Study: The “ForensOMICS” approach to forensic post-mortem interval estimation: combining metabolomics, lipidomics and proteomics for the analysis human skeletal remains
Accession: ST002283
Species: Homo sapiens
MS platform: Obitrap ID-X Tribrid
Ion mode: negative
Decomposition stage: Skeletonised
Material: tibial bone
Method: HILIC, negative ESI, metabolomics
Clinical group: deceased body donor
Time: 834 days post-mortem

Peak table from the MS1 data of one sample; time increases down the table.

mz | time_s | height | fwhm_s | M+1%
613.105 | 116 | 5.2e4 | 6 | -
749.079 | 116 | 5.1e4 | 6 | -
660.338 | 116 | 4.0e4 | 5 | -
481.363 | 116 | 4.0e4 | 5 | -
657.456 | 116 | 1.8e5 | 5 | 45
395.242 | 116 | 1.3e5 | 5 | 29
570.331 | 116 | 1.0e5 | 5 | -
541.314 | 116 | 9.6e4 | 10 | -
771.542 | 116 | 9.3e4 | 6 | 45
621.130 | 116 | 8.4e4 | 5 | 41
729.494 | 116 | 7.0e4 | 6 | -
545.118 | 116 | 6.4e4 | 8 | -
667.426 | 116 | 5.9e4 | 6 | 41
870.483 | 116 | 5.5e4 | 6 | 53
713.468 | 116 | 5.3e4 | 8 | -
673.355 | 116 | 5.0e4 | 4 | -
367.214 | 116 | 4.9e4 | 6 | -
510.233 | 116 | 4.6e4 | 5 | -
445.131 | 116 | 4.5e4 | 5 | -
699.448 | 116 | 4.1e4 | 5 | -
533.296 | 117 | 2.0e5 | 6 | 31
487.290 | 117 | 1.5e5 | 6 | 32
530.274 | 117 | 1.1e5 | 5 | 46
515.235 | 117 | 7.4e4 | 4 | -
356.094 | 117 | 5.6e4 | 6 | -
517.232 | 117 | 5.4e4 | 5 | -
359.185 | 117 | 5.2e4 | 8 | -
427.283 | 117 | 3.9e4 | 8 | -
688.414 | 117 | 3.6e4 | 5 | -
371.064 | 117 | 1.4e5 | 6 | 30
737.557 | 117 | 3.5e4 | 4 | -
681.441 | 118 | 1.1e5 | 6 | 38
423.179 | 118 | 8.2e4 | 8 | -
698.442 | 118 | 6.4e4 | 6 | -
543.159 | 118 | 6.1e4 | 5 | -
553.329 | 118 | 6.1e4 | 6 | 59
619.133 | 118 | 5.6e4 | 5 | -
715.417 | 118 | 4.0e4 | 3 | -
697.473 | 118 | 3.6e4 | 4 | -
355.174 | 118 | 3.5e4 | 5 | -
387.284 | 118 | 1.6e5 | 6 | 22
625.448 | 118 | 1.4e5 | 6 | 50
475.173 | 118 | 9.9e4 | 5 | 30
647.430 | 118 | 8.3e4 | 5 | 41
365.229 | 118 | 7.4e4 | 14 | -
665.388 | 118 | 5.9e4 | 4 | -
447.062 | 118 | 5.4e4 | 13 | -
590.296 | 118 | 4.2e4 | 5 | -
751.573 | 118 | 4.1e4 | 7 | -
433.216 | 118 | 4.0e4 | 3 | -
577.162 | 118 | 3.9e4 | 4 | -
611.147 | 118 | 3.5e4 | 3 | -
430.302 | 119 | 8.0e4 | 12 | -
373.201 | 119 | 6.1e4 | 8 | -
785.558 | 119 | 5.7e4 | 6 | -
441.263 | 119 | 5.2e4 | 6 | 45
638.334 | 119 | 4.8e4 | 6 | -
743.510 | 119 | 4.0e4 | 8 | -
547.311 | 119 | 3.6e4 | 3 | -
439.352 | 120 | 2.0e5 | 6 | 33
591.462 | 120 | 1.1e5 | 12 | -
587.180 | 120 | 5.0e4 | 6 | -
797.420 | 120 | 4.8e4 | 3 | -
707.181 | 120 | 4.6e4 | 4 | -
655.167 | 120 | 4.5e4 | 5 | -
633.176 | 120 | 4.5e4 | 5 | -
415.267 | 120 | 3.9e4 | 7 | -
671.472 | 120 | 1.6e5 | 6 | 44
496.305 | 120 | 9.6e4 | 6 | 43
730.436 | 120 | 9.4e4 | 7 | -
504.223 | 120 | 8.2e4 | 14 | -
639.193 | 120 | 7.8e4 | 6 | -
456.341 | 120 | 6.8e4 | 6 | -
679.404 | 120 | 4.8e4 | 4 | -
509.148 | 120 | 4.4e4 | 5 | -
521.080 | 120 | 4.3e4 | 5 | -
387.271 | 120 | 4.2e4 | 14 | -
464.290 | 120 | 4.1e4 | 11 | -
459.147 | 120 | 3.7e4 | 5 | -
368.185 | 121 | 1.8e5 | 5 | 29
365.216 | 121 | 1.2e5 | 7 | 26
585.341 | 121 | 1.0e5 | 6 | 50
729.433 | 121 | 8.2e4 | 5 | -
695.456 | 121 | 7.7e4 | 7 | -
983.693 | 121 | 7.2e4 | 4 | 70
362.235 | 121 | 6.5e4 | 4 | -
741.499 | 121 | 5.2e4 | 7 | 54
569.476 | 121 | 5.0e4 | 5 | -
485.067 | 121 | 4.8e4 | 3 | -
642.376 | 121 | 4.0e4 | 7 | -
497.026 | 121 | 3.9e4 | 7 | -
524.249 | 121 | 3.9e4 | 6 | -
451.206 | 121 | 1.2e5 | 13 | -
658.531 | 121 | 9.2e4 | 13 | -
519.193 | 121 | 6.6e4 | 6 | -
424.177 | 121 | 3.9e4 | 6 | -
536.197 | 121 | 3.6e4 | 9 | -
525.377 | 122 | 1.1e5 | 4 | 30
595.492 | 122 | 1.1e5 | 9 | 60
791.529 | 122 | 9.0e4 | 6 | 63
510.304 | 122 | 8.7e4 | 13 | -
1051.674 | 122 | 8.3e4 | 5 | 70
441.188 | 122 | 6.2e4 | 13 | -
627.460 | 122 | 5.9e4 | 7 | 60
527.241 | 122 | 5.6e4 | 5 | -
355.283 | 122 | 5.2e4 | 13 | -
459.309 | 122 | 3.6e4 | 17 | -
894.515 | 123 | 1.3e5 | 5 | 40
462.292 | 123 | 4.2e4 | 12 | -
670.319 | 123 | 3.7e4 | 4 | -
417.208 | 123 | 3.5e4 | 6 | -
463.288 | 123 | 1.2e5 | 13 | -
469.351 | 123 | 1.0e5 | 6 | -
365.144 | 123 | 7.9e4 | 4 | -
388.250 | 123 | 6.5e4 | 5 | -
387.217 | 123 | 4.8e4 | 8 | -
696.460 | 123 | 4.6e4 | 5 | -
389.267 | 123 | 3.9e4 | 7 | -
749.449 | 123 | 3.6e4 | 9 | -
651.503 | 124 | 5.9e4 | 9 | 61
619.403 | 124 | 5.9e4 | 4 | -
597.384 | 124 | 5.8e4 | 5 | -
755.514 | 124 | 5.5e4 | 5 | -
455.315 | 124 | 5.0e4 | 6 | -
759.486 | 124 | 4.7e4 | 10 | -
653.328 | 124 | 4.6e4 | 7 | -
493.190 | 124 | 4.4e4 | 14 | -
596.998 | 124 | 1.4e5 | 5 | -
709.472 | 124 | 1.2e5 | 8 | 43
524.998 | 124 | 1.0e5 | 4 | -
467.278 | 124 | 9.5e4 | 10 | 25
869.268 | 124 | 9.2e4 | 6 | -
557.332 | 124 | 8.7e4 | 5 | -
626.523 | 124 | 7.4e4 | 9 | -
384.222 | 124 | 6.1e4 | 12 | -
419.241 | 124 | 5.7e4 | 5 | -
764.439 | 124 | 5.7e4 | 9 | -
470.354 | 124 | 5.6e4 | 3 | -
729.565 | 124 | 5.5e4 | 9 | -
805.552 | 124 | 5.3e4 | 5 | -
699.444 | 124 | 5.0e4 | 3 | -
443.278 | 124 | 4.5e4 | 8 | -
552.330 | 124 | 4.4e4 | 5 | -
514.312 | 124 | 4.4e4 | 4 | -
748.451 | 124 | 3.9e4 | 3 | -
828.521 | 124 | 3.7e4 | 4 | -
353.214 | 125 | 1.9e5 | 12 | 23
556.347 | 125 | 1.3e5 | 14 | -
705.466 | 125 | 1.1e5 | 9 | 57
757.545 | 125 | 1.1e5 | 6 | 41
407.124 | 125 | 1.1e5 | 10 | -
493.256 | 125 | 7.5e4 | 5 | -
795.534 | 125 | 7.3e4 | 7 | -
452.222 | 125 | 6.6e4 | 11 | -
912.656 | 125 | 6.0e4 | 11 | -
487.194 | 125 | 5.6e4 | 9 | -
607.455 | 125 | 5.3e4 | 28 | -
411.268 | 125 | 4.7e4 | 11 | -
456.276 | 125 | 4.2e4 | 9 | -
378.245 | 125 | 4.0e4 | 8 | -
442.148 | 125 | 3.9e4 | 7 | -
551.285 | 125 | 3.8e4 | 6 | -
397.274 | 125 | 3.5e4 | 8 | -
653.479 | 125 | 3.5e4 | 5 | -
379.241 | 125 | 1.4e5 | 8 | -
406.259 | 125 | 1.1e5 | 8 | -
419.206 | 125 | 1.0e5 | 4 | -
579.008 | 125 | 9.2e4 | 4 | -
643.530 | 125 | 7.9e4 | 10 | 55
445.147 | 125 | 6.6e4 | 8 | -
675.492 | 125 | 6.1e4 | 6 | -
376.251 | 125 | 5.6e4 | 5 | -
806.555 | 125 | 5.4e4 | 6 | 71
667.496 | 125 | 4.0e4 | 5 | -
1028.719 | 125 | 3.8e4 | 5 | -
384.235 | 126 | 2.1e5 | 9 | 22
741.455 | 126 | 1.9e5 | 8 | 50
362.253 | 126 | 1.8e5 | 5 | 25
417.299 | 126 | 1.5e5 | 6 | 34
747.620 | 126 | 1.1e5 | 13 | 34
642.003 | 126 | 1.1e5 | 5 | -
1079.726 | 126 | 9.1e4 | 10 | -
421.242 | 126 | 9.0e4 | 8 | -
1005.721 | 126 | 8.1e4 | 6 | 63
675.557 | 126 | 7.6e4 | 7 | -
491.228 | 126 | 6.6e4 | 5 | -
959.724 | 126 | 6.1e4 | 8 | 80
397.234 | 126 | 6.1e4 | 5 | -
1063.699 | 126 | 5.2e4 | 9 | 83
589.444 | 126 | 5.2e4 | 9 | -
495.309 | 126 | 5.0e4 | 6 | -
384.273 | 126 | 4.9e4 | 7 | 42
595.395 | 126 | 4.7e4 | 8 | -
603.695 | 126 | 4.6e4 | 8 | -
1001.710 | 126 | 4.5e4 | 5 | -
429.283 | 126 | 3.7e4 | 8 | -
401.267 | 126 | 3.6e4 | 4 | -
445.294 | 127 | 1.4e5 | 7 | 28
540.331 | 127 | 1.3e5 | 6 | 46
758.482 | 127 | 1.3e5 | 11 | -
425.203 | 127 | 1.2e5 | 10 | -
751.462 | 127 | 1.1e5 | 9 | 40
937.735 | 127 | 9.9e4 | 4 | 54
481.223 | 127 | 6.3e4 | 13 | -
397.167 | 127 | 5.7e4 | 9 | -
656.531 | 127 | 5.7e4 | 11 | -
1085.681 | 127 | 5.5e4 | 8 | 72
423.264 | 127 | 5.0e4 | 5 | -
601.360 | 127 | 4.0e4 | 6 | -
570.450 | 127 | 3.9e4 | 3 | -
796.534 | 127 | 3.7e4 | 7 | -
625.519 | 127 | 2.1e5 | 8 | -
679.463 | 127 | 1.7e5 | 9 | 38
374.268 | 127 | 9.5e4 | 5 | -
385.310 | 127 | 8.8e4 | 9 | 36
493.307 | 127 | 8.8e4 | 4 | -
535.316 | 127 | 8.1e4 | 5 | -
608.289 | 127 | 7.6e4 | 5 | -
391.130 | 127 | 6.1e4 | 10 | -
659.528 | 127 | 6.0e4 | 10 | -
665.513 | 127 | 6.0e4 | 11 | -
449.326 | 127 | 5.7e4 | 5 | -
397.188 | 127 | 5.7e4 | 6 | -
769.530 | 127 | 5.6e4 | 7 | 53
419.217 | 127 | 5.6e4 | 4 | -
870.609 | 127 | 5.2e4 | 11 | 80
687.475 | 127 | 5.1e4 | 10 | -
971.790 | 127 | 5.1e4 | 12 | -
368.277 | 127 | 4.9e4 | 7 | -
701.445 | 127 | 4.8e4 | 5 | -
366.300 | 127 | 4.4e4 | 8 | -
579.291 | 127 | 4.1e4 | 5 | -
896.261 | 127 | 4.1e4 | 3 | -
383.315 | 127 | 4.0e4 | 7 | -
512.368 | 127 | 3.5e4 | 3 | -
765.434 | 127 | 3.5e4 | 11 | -
481.294 | 128 | 2.1e5 | 6 | 38
683.474 | 128 | 1.7e5 | 9 | 50
763.435 | 128 | 1.5e5 | 9 | -
713.470 | 128 | 8.4e4 | 5 | -
1080.730 | 128 | 5.5e4 | 9 | -
913.659 | 128 | 5.3e4 | 11 | -
1027.712 | 128 | 5.2e4 | 10 | -
433.293 | 128 | 5.2e4 | 6 | -
380.243 | 128 | 4.5e4 | 6 | -
443.147 | 128 | 3.7e4 | 11 | -
485.311 | 128 | 2.0e5 | 12 | -
477.122 | 128 | 1.7e5 | 6 | 27
395.261 | 128 | 1.2e5 | 5 | -
538.315 | 128 | 8.6e4 | 6 | 43
609.470 | 128 | 7.7e4 | 29 | -
794.536 | 128 | 7.5e4 | 7 | -
629.516 | 128 | 7.4e4 | 15 | 58
603.500 | 128 | 5.3e4 | 10 | -
611.399 | 128 | 5.2e4 | 7 | -
784.507 | 128 | 4.7e4 | 4 | -
465.263 | 128 | 4.5e4 | 7 | -
427.200 | 128 | 4.3e4 | 12 | -
1073.709 | 128 | 4.1e4 | 9 | -
461.289 | 128 | 3.9e4 | 16 | -
561.331 | 128 | 3.5e4 | 5 | -
517.301 | 129 | 1.7e5 | 7 | 33
616.984 | 129 | 1.2e5 | 6 | -
411.252 | 129 | 1.2e5 | 6 | 43
497.202 | 129 | 1.1e5 | 13 | -
545.281 | 129 | 7.2e4 | 4 | -
585.507 | 129 | 6.3e4 | 6 | 41
747.451 | 129 | 6.3e4 | 10 | -
703.444 | 129 | 6.1e4 | 5 | -
771.562 | 129 | 5.6e4 | 3 | -
404.278 | 129 | 5.1e4 | 3 | -
479.298 | 129 | 4.9e4 | 3 | -
534.320 | 129 | 4.8e4 | 5 | -
507.272 | 129 | 3.6e4 | 5 | -
676.559 | 129 | 3.6e4 | 7 | -
471.295 | 129 | 1.6e5 | 6 | 32
825.466 | 129 | 1.1e5 | 12 | 44
662.990 | 129 | 1.0e5 | 5 | -
673.578 | 129 | 8.6e4 | 12 | -
526.354 | 129 | 4.9e4 | 15 | -
547.279 | 129 | 4.3e4 | 3 | -
935.260 | 129 | 3.5e4 | 2 | -
483.366 | 129 | 3.5e4 | 10 | -
665.006 | 130 | 1.9e5 | 5 | 21
415.316 | 130 | 1.1e5 | 5 | 29
509.176 | 130 | 7.0e4 | 7 | -
481.351 | 130 | 6.8e4 | 6 | -
557.349 | 130 | 6.6e4 | 5 | -
494.358 | 130 | 6.6e4 | 9 | -
893.452 | 130 | 5.4e4 | 4 | -
831.423 | 130 | 4.8e4 | 12 | -
478.294 | 130 | 4.6e4 | 6 | -
876.504 | 130 | 4.4e4 | 8 | 50
499.307 | 130 | 3.5e4 | 3 | -
373.043 | 131 | 1.6e5 | 6 | -
571.206 | 131 | 1.5e5 | 5 | 26
578.407 | 131 | 1.3e5 | 6 | 47
565.189 | 131 | 8.1e4 | 7 | -
633.176 | 131 | 6.0e4 | 4 | -
651.471 | 131 | 5.5e4 | 7 | -
819.450 | 131 | 4.7e4 | 12 | -
878.518 | 131 | 4.5e4 | 6 | 74
790.596 | 131 | 3.8e4 | 4 | -
649.010 | 131 | 4.4e4 | 5 | -
509.330 | 131 | 4.2e4 | 14 | -
791.599 | 131 | 3.9e4 | 3 | -
639.193 | 132 | 7.0e4 | 5 | 32
479.281 | 132 | 6.9e4 | 6 | -
707.181 | 132 | 5.5e4 | 4 | -
577.163 | 132 | 4.4e4 | 6 | -
416.336 | 132 | 3.7e4 | 5 | -
526.307 | 132 | 1.5e5 | 5 | 32
447.310 | 132 | 8.5e4 | 6 | -
365.234 | 132 | 6.6e4 | 4 | -
522.075 | 132 | 6.2e4 | 6 | -
491.338 | 132 | 6.1e4 | 17 | -
393.247 | 132 | 4.6e4 | 5 | -
421.046 | 132 | 4.6e4 | 6 | -
374.043 | 132 | 4.5e4 | 6 | -
734.410 | 132 | 3.9e4 | 5 | -
553.326 | 133 | 1.7e5 | 6 | 40
650.313 | 133 | 1.1e5 | 5 | 60
503.326 | 133 | 1.0e5 | 6 | 26
356.094 | 133 | 9.5e4 | 4 | 22
427.247 | 133 | 5.6e4 | 6 | -
465.320 | 133 | 5.5e4 | 5 | -
379.117 | 133 | 4.7e4 | 5 | -
394.294 | 133 | 1.5e5 | 5 | 27
395.242 | 133 | 6.6e4 | 5 | -
707.390 | 133 | 5.0e4 | 3 | -
625.416 | 133 | 4.0e4 | 6 | -
375.165 | 134 | 6.0e4 | 5 | -
564.328 | 134 | 5.7e4 | 5 | 46
684.337 | 134 | 3.9e4 | 33 | -
511.083 | 135 | 2.0e5 | 5 | 29
730.997 | 135 | 1.0e5 | 6 | 27
515.077 | 135 | 4.5e4 | 6 | 46
737.503 | 135 | 3.9e4 | 8 | -
388.284 | 135 | 2.0e5 | 6 | 25
715.002 | 135 | 1.2e5 | 6 | 17
666.981 | 135 | 4.6e4 | 6 | -
894.515 | 136 | 1.3e5 | 8 | 61
409.260 | 136 | 4.3e4 | 6 | -
659.562 | 136 | 3.5e4 | 8 | -
680.438 | 137 | 1.6e5 | 6 | 45
475.341 | 137 | 1.2e5 | 6 | 41
445.258 | 137 | 1.1e5 | 17 | -
414.299 | 137 | 8.4e4 | 6 | -
741.493 | 137 | 3.5e4 | 8 | 72
407.184 | 137 | 1.3e5 | 5 | 30
517.093 | 137 | 1.0e5 | 5 | 21
496.407 | 137 | 4.0e4 | 10 | -
491.248 | 137 | 3.9e4 | 23 | -
460.305 | 138 | 1.5e5 | 6 | 37
354.299 | 138 | 4.6e4 | 7 | -
605.422 | 139 | 8.1e4 | 7 | 39
370.294 | 139 | 6.2e4 | 5 | -
428.315 | 139 | 4.9e4 | 7 | 40
453.287 | 139 | 4.0e4 | 3 | -
727.440 | 139 | 3.6e4 | 5 | -
885.588 | 139 | 9.8e4 | 5 | 57
392.037 | 139 | 5.6e4 | 5 | -
509.332 | 139 | 4.0e4 | 5 | -
375.047 | 139 | 3.8e4 | 6 | -
555.329 | 140 | 1.6e5 | 5 | 35
751.519 | 140 | 6.2e4 | 12 | -
497.271 | 140 | 4.2e4 | 5 | -
521.419 | 140 | 3.6e4 | 17 | -
631.531 | 140 | 1.8e5 | 5 | -
484.308 | 140 | 9.6e4 | 6 | -
601.372 | 140 | 8.1e4 | 9 | -
380.315 | 140 | 4.7e4 | 9 | -
749.504 | 140 | 4.2e4 | 16 | -
477.359 | 141 | 1.7e5 | 6 | 44
655.440 | 141 | 8.5e4 | 4 | 31
368.315 | 141 | 7.7e4 | 5 | 27
738.365 | 141 | 7.6e4 | 5 | 48
745.617 | 141 | 7.5e4 | 5 | -
421.297 | 141 | 7.1e4 | 18 | -
401.141 | 141 | 5.6e4 | 4 | 27
726.384 | 141 | 4.5e4 | 36 | -
481.135 | 142 | 1.6e5 | 5 | 29
562.412 | 142 | 1.0e5 | 6 | -
495.403 | 142 | 9.0e4 | 12 | -
443.161 | 142 | 8.3e4 | 5 | 28
639.431 | 142 | 5.6e4 | 11 | -
402.299 | 142 | 5.5e4 | 12 | -
669.359 | 142 | 5.2e4 | 8 | -
602.373 | 142 | 4.5e4 | 11 | -
757.506 | 142 | 3.6e4 | 6 | -
563.041 | 142 | 3.6e4 | 5 | -
724.464 | 143 | 1.6e5 | 6 | 36
376.295 | 143 | 1.5e5 | 5 | 32
960.622 | 143 | 4.5e4 | 7 | -
686.349 | 143 | 4.2e4 | 9 | -
694.454 | 143 | 3.6e4 | 9 | -
563.347 | 143 | 3.5e4 | 10 | 48
425.091 | 143 | 6.6e4 | 5 | -
427.087 | 143 | 5.3e4 | 3 | -
567.373 | 143 | 4.2e4 | 10 | -
